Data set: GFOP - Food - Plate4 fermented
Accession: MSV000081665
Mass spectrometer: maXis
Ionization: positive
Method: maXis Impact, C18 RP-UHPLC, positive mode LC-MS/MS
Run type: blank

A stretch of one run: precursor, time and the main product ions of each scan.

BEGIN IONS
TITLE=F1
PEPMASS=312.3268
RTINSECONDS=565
88.0765 14
312.3265 100
END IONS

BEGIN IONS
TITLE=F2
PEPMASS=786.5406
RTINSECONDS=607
175.1307 5
184.0738 100
185.0802 9
190.9023 4
284.8099 6
603.5312 4
605.5488 8
786.5411 74
END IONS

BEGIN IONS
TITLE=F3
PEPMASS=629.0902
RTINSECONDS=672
190.9032 5
351.2266 5
409.2630 5
629.0937 100
END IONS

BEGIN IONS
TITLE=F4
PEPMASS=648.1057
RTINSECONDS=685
447.3002 4
648.1030 100
END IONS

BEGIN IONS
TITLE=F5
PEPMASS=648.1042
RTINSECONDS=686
380.2454 6
447.2893 5
648.1045 100
END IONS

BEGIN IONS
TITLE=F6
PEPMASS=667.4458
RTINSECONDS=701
423.2691 8
651.4302 7
651.7723 7
667.4467 100
END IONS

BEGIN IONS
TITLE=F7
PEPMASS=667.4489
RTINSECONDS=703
651.4372 5
667.4507 100
END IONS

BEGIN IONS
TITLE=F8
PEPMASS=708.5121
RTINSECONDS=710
439.2051 11
495.2660 74
496.2716 22
551.3296 91
552.3326 33
553.3336 6
607.3872 100
608.3997 43
609.3990 8
663.3494 5
663.4561 97
664.4595 36
665.4613 12
708.5151 9
END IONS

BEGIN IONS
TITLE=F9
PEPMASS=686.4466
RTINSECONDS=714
533.3293 3
670.7842 4
671.1174 4
686.4459 100
END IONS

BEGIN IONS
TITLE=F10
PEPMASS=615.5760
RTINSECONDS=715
135.0067 4
175.0322 4
615.5786 100
END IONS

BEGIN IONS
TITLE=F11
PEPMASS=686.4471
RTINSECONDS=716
216.9233 5
475.2926 5
481.3257 5
510.8273 6
671.0958 5
671.4458 5
686.4474 100
END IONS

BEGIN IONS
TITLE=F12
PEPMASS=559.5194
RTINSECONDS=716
559.3832 2
559.4379 7
559.5172 100
END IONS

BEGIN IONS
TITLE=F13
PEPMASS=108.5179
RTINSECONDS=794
57.9374 81
90.9489 41
97.0114 35
98.9573 28
99.9481 100
101.9490 48
102.9548 29
106.0164 34
END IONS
